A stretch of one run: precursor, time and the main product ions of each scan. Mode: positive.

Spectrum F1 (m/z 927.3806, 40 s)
#1 513.180 = 100
#2 927.386 = 56
#3 867.365 = 20
#4 453.160 = 6

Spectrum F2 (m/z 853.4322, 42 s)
#1 438.198 = 100
#2 437.194 = 72
#3 439.201 = 70

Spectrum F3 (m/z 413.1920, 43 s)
#1 413.196 = 100
#2 133.065 = 63
#3 279.123 = 60
#4 396.300 = 20
#5 263.127 = 17
#6 395.187 = 16
#7 119.085 = 12
#8 135.078 = 7
#9 360.258 = 5
#10 377.298 = 5

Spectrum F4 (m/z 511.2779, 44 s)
#1 511.280 = 100
#2 97.076 = 50
#3 494.214 = 44
#4 452.167 = 28
#5 143.153 = 9
#6 332.135 = 8
#7 395.092 = 7
#8 388.199 = 6
#9 434.154 = 6
#10 396.103 = 6

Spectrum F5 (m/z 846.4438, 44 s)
#1 415.210 = 100
#2 432.237 = 41
#3 846.443 = 17
#4 119.085 = 12
#5 281.138 = 10
#6 135.080 = 4
#7 397.201 = 3

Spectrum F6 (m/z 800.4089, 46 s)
#1 415.211 = 100
#2 369.183 = 49
#3 800.420 = 32
#4 432.238 = 28
#5 386.209 = 24
#6 313.122 = 11
#7 119.085 = 10
#8 281.137 = 6

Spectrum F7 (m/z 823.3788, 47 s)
#1 437.194 = 100
#2 823.383 = 45
#3 409.176 = 18

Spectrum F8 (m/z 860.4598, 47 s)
#1 429.228 = 100
#2 446.255 = 67
#3 415.215 = 23
#4 432.238 = 12
#5 119.085 = 8
#6 133.101 = 4
#7 474.269 = 4
#8 281.138 = 4
#9 295.150 = 4
#10 726.327 = 3

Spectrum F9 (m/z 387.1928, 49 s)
#1 387.195 = 100
#2 331.131 = 75
#3 370.186 = 63
#4 314.122 = 44
#5 175.015 = 26
#6 313.121 = 12
#7 275.068 = 7
#8 231.077 = 5
#9 83.051 = 3
#10 258.062 = 3

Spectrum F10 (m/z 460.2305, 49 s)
#1 415.213 = 100
#2 119.086 = 53
#3 135.080 = 19
#4 443.226 = 13
#5 281.139 = 13

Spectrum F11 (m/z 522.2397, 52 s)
#1 449.149 = 100
#2 393.085 = 36
#3 522.237 = 21
#4 505.215 = 12
#5 337.023 = 9
#6 260.992 = 4

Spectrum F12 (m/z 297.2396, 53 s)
#1 150.025 = 100
#2 149.022 = 100
#3 280.161 = 39
#4 279.231 = 39
#5 297.240 = 37
#6 206.087 = 29
#7 261.224 = 10
#8 205.081 = 8
#9 243.204 = 7
#10 121.027 = 6

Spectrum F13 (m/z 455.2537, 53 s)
#1 455.255 = 100
#2 59.062 = 20
#3 420.336 = 1
#4 335.194 = 1
#5 437.342 = 1

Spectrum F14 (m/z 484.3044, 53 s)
#1 484.305 = 100
#2 88.112 = 30
#3 431.352 = 25
#4 449.362 = 24
#5 467.374 = 23
#6 413.340 = 14
#7 403.358 = 14
#8 389.343 = 5
#9 69.046 = 2
#10 416.214 = 2

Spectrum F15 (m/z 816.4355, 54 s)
#1 415.211 = 100
#2 251.127 = 54
#3 816.434 = 44
#4 385.198 = 41
#5 432.239 = 34
#6 402.229 = 31
#7 133.065 = 12
#8 119.086 = 9
#9 281.140 = 7
#10 457.272 = 5

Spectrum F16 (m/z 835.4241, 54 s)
#1 421.216 = 100
#2 835.414 = 79
#3 437.193 = 58
#4 420.198 = 4

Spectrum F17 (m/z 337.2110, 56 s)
#1 59.062 = 100
#2 133.064 = 8
#3 187.113 = 4
#4 302.215 = 4
#5 319.266 = 4
#6 216.952 = 3
#7 277.178 = 3

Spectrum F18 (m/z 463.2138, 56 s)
#1 463.213 = 100
#2 59.063 = 16
#3 422.181 = 6
#4 445.324 = 6
#5 427.323 = 2
#6 403.206 = 2
#7 403.134 = 2
#8 421.179 = 2
#9 446.253 = 1
#10 445.359 = 1

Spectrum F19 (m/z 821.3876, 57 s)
#1 407.183 = 100
#2 437.191 = 90
#3 821.391 = 47
#4 479.241 = 7

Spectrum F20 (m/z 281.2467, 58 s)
#1 151.028 = 100
#2 150.026 = 91
#3 149.023 = 64
#4 133.064 = 45
#5 281.247 = 38
#6 207.091 = 23
#7 206.087 = 8
#8 135.078 = 7
#9 123.121 = 5
#10 245.223 = 5

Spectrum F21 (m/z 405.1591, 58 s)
#1 405.165 = 100
#2 349.096 = 63
#3 293.036 = 20
#4 133.064 = 14
#5 388.187 = 11
#6 175.016 = 10
#7 343.239 = 7
#8 233.119 = 5
#9 187.107 = 4
#10 59.061 = 4

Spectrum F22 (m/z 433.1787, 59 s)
#1 416.215 = 100
#2 119.085 = 32
#3 120.088 = 17
#4 433.172 = 14
#5 282.141 = 13
#6 135.079 = 10
#7 281.137 = 7
#8 133.065 = 6
#9 136.082 = 6
#10 392.167 = 3

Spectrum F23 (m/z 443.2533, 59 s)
#1 443.253 = 100
#2 59.062 = 27
#3 389.340 = 14
#4 407.352 = 6
#5 425.370 = 3
#6 398.198 = 3
#7 147.115 = 2
#8 119.085 = 2
#9 323.226 = 2
#10 264.125 = 2

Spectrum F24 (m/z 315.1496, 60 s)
#1 315.153 = 100
#2 150.028 = 64
#3 91.053 = 55
#4 280.235 = 49
#5 149.024 = 48
#6 298.244 = 45
#7 92.058 = 42
#8 151.025 = 31
#9 207.091 = 21
#10 205.086 = 15

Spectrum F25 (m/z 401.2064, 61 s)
#1 401.209 = 100
#2 88.112 = 83
#3 59.063 = 64
#4 89.116 = 23
#5 234.121 = 14
#6 233.116 = 10
#7 366.310 = 10
#8 341.204 = 9
#9 384.315 = 9
#10 133.064 = 9

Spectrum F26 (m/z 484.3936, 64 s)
#1 467.370 = 100
#2 484.390 = 89
#3 431.351 = 63
#4 449.363 = 49
#5 403.358 = 39
#6 413.341 = 28
#7 327.200 = 12
#8 88.112 = 11
#9 389.339 = 8
#10 133.085 = 5

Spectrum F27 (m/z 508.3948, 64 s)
#1 491.371 = 100
#2 473.364 = 88
#3 455.353 = 37
#4 437.343 = 26
#5 403.364 = 23
#6 385.352 = 18
#7 427.367 = 17
#8 413.337 = 16
#9 491.288 = 14
#10 339.242 = 9

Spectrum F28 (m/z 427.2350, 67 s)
#1 427.233 = 100
#2 59.062 = 25
#3 119.086 = 4
#4 88.113 = 3
#5 409.241 = 3
#6 409.325 = 3
#7 329.122 = 3
#8 133.062 = 2
#9 374.268 = 2
#10 410.216 = 1

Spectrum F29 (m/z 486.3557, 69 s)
#1 486.357 = 100
#2 433.365 = 58
#3 415.355 = 52
#4 469.389 = 52
#5 451.377 = 34
#6 88.112 = 30
#7 391.356 = 12
#8 397.345 = 11
#9 405.369 = 8
#10 469.268 = 7

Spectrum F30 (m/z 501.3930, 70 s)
#1 59.063 = 100
#2 484.361 = 35
#3 419.180 = 25
#4 465.388 = 15
#5 441.257 = 14
#6 420.364 = 12
#7 119.084 = 12
#8 442.257 = 11
#9 483.357 = 10
#10 483.338 = 7

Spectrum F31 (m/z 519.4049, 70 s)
#1 184.072 = 100
#2 501.386 = 60
#3 501.323 = 28
#4 416.214 = 24
#5 393.079 = 22
#6 382.306 = 18
#7 104.109 = 18
#8 185.072 = 17
#9 159.067 = 16
#10 501.418 = 14

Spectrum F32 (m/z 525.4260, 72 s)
#1 525.423 = 100
#2 466.274 = 44
#3 59.062 = 22
#4 466.252 = 13
#5 337.281 = 11
#6 508.350 = 10
#7 490.351 = 8
#8 385.256 = 7
#9 422.243 = 7
#10 104.105 = 7

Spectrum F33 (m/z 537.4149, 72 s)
#1 537.417 = 100
#2 519.408 = 47
#3 502.397 = 36
#4 501.398 = 23
#5 520.240 = 17
#6 501.378 = 15
#7 406.289 = 11
#8 450.153 = 11
#9 279.235 = 8
#10 477.232 = 8

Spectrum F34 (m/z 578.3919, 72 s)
#1 520.340 = 100
#2 578.392 = 16
#3 184.073 = 15
#4 502.330 = 7

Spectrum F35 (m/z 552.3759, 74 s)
#1 494.324 = 100
#2 552.378 = 17
#3 184.072 = 11
#4 476.314 = 6
#5 517.397 = 5

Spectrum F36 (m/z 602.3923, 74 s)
#1 544.340 = 100
#2 602.389 = 21
#3 184.072 = 12
#4 526.331 = 5

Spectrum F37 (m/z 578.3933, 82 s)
#1 520.340 = 100
#2 578.394 = 14
#3 184.073 = 10
#4 502.327 = 8

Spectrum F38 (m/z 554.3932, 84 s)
#1 496.339 = 100
#2 184.072 = 42
#3 554.388 = 21
#4 478.330 = 4

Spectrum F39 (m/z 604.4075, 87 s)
#1 546.355 = 100
#2 604.409 = 19
#3 184.072 = 10
#4 528.344 = 4

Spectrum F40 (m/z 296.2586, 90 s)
#1 149.023 = 100
#2 279.159 = 18
#3 205.086 = 17
#4 296.258 = 4
#5 121.028 = 3

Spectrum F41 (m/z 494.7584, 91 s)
#1 477.357 = 100
#2 478.312 = 69
#3 459.382 = 63
#4 420.373 = 52
#5 477.399 = 46
#6 184.072 = 43
#7 459.339 = 41
#8 478.216 = 37
#9 435.162 = 35
#10 283.267 = 28

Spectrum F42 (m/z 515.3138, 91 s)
#1 515.314 = 100
#2 478.328 = 14
#3 104.107 = 10
#4 485.774 = 5
#5 431.186 = 4
#6 313.273 = 4
#7 478.259 = 3
#8 240.100 = 2
#9 162.947 = 2
#10 486.280 = 2

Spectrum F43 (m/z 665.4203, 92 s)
#1 665.422 = 100
#2 526.299 = 11
#3 496.339 = 9
#4 526.803 = 3
#5 551.306 = 2
#6 519.341 = 2
#7 518.311 = 2
#8 515.316 = 2
#9 585.468 = 2
#10 518.338 = 1

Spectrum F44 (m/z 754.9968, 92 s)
#1 518.320 = 100
#2 496.337 = 68
#3 754.995 = 23
#4 459.252 = 17
#5 519.326 = 10
#6 497.344 = 8
#7 184.073 = 7
#8 478.331 = 6
#9 104.107 = 4

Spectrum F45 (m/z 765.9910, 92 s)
#1 518.323 = 100
#2 459.246 = 24
#3 765.992 = 18
#4 519.326 = 14

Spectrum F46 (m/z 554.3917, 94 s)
#1 496.340 = 100
#2 554.395 = 14
#3 184.073 = 14
#4 478.330 = 9
#5 104.107 = 3

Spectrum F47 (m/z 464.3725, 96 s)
#1 447.348 = 100
#2 223.168 = 90
#3 464.377 = 84
#4 429.337 = 44
#5 411.328 = 38
#6 205.159 = 25
#7 401.339 = 17
#8 187.147 = 13
#9 163.148 = 12
#10 387.323 = 11

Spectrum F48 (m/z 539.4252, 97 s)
#1 521.423 = 100
#2 503.409 = 42
#3 539.433 = 41
#4 504.413 = 19
#5 391.358 = 17
#6 522.426 = 16
#7 485.408 = 9
#8 379.281 = 7
#9 467.389 = 7
#10 343.263 = 5

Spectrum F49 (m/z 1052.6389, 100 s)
#1 496.345 = 100
#2 518.323 = 85
#3 544.335 = 60
#4 1039.668 = 52
#5 519.329 = 15
#6 1040.681 = 13
#7 545.346 = 12
#8 522.354 = 10
#9 485.265 = 7
#10 994.695 = 7

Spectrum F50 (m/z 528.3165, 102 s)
#1 469.290 = 100
#2 387.289 = 12
#3 339.290 = 12
#4 104.107 = 11
#5 425.265 = 8
#6 510.300 = 7
#7 345.297 = 5
#8 161.018 = 4
#9 498.787 = 4
#10 478.328 = 4

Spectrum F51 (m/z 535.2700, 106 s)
#1 535.274 = 100
#2 59.062 = 18
#3 517.399 = 6
#4 500.371 = 5
#5 518.285 = 5
#6 499.390 = 5
#7 255.154 = 5
#8 518.256 = 4
#9 476.263 = 3
#10 518.385 = 3

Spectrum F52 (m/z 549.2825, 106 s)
#1 549.289 = 100
#2 184.072 = 18
#3 59.063 = 11
#4 185.078 = 7
#5 505.345 = 5
#6 532.276 = 3
#7 531.439 = 3
#8 435.180 = 3
#9 531.347 = 2
#10 235.150 = 2

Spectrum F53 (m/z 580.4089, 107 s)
#1 522.356 = 100
#2 580.410 = 13
#3 184.072 = 11
#4 504.345 = 8

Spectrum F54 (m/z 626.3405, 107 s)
#1 626.347 = 100
#2 544.341 = 99
#3 463.220 = 38
#4 485.266 = 33
#5 566.316 = 24
#6 591.453 = 12
#7 544.370 = 7
#8 293.210 = 5
#9 507.242 = 5
#10 104.107 = 5

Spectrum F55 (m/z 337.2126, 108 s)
#1 59.063 = 100
#2 337.213 = 56
#3 151.097 = 24
#4 320.290 = 16
#5 152.101 = 14
#6 89.061 = 9
#7 319.197 = 6
#8 279.099 = 4

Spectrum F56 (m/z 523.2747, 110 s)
#1 184.073 = 100
#2 505.349 = 63
#3 185.076 = 28
#4 104.107 = 22
#5 105.110 = 6
#6 124.999 = 5
#7 340.295 = 5
#8 521.695 = 4
#9 86.097 = 4

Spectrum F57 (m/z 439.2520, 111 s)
#1 319.196 = 100
#2 379.218 = 19
#3 263.126 = 6
#4 135.080 = 5
#5 207.101 = 4
#6 320.201 = 4
#7 422.358 = 3
#8 305.170 = 3
#9 133.065 = 3

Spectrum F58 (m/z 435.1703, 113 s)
#1 435.165 = 100
#2 229.002 = 38
#3 183.041 = 15
#4 165.030 = 13
#5 379.107 = 8
#6 117.011 = 6
#7 147.019 = 5
#8 334.168 = 3
#9 159.020 = 3
#10 417.333 = 3

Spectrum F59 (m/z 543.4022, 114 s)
#1 543.400 = 100
#2 487.161 = 28
#3 280.993 = 2
#4 525.384 = 2
#5 485.257 = 1
#6 507.441 = 1
#7 490.431 = 1

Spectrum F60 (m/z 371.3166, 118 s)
#1 59.063 = 100
#2 354.311 = 24
#3 336.304 = 19
#4 129.056 = 10
#5 111.051 = 10
#6 354.167 = 9
#7 353.299 = 9
#8 353.325 = 9
#9 326.295 = 8
#10 168.973 = 6

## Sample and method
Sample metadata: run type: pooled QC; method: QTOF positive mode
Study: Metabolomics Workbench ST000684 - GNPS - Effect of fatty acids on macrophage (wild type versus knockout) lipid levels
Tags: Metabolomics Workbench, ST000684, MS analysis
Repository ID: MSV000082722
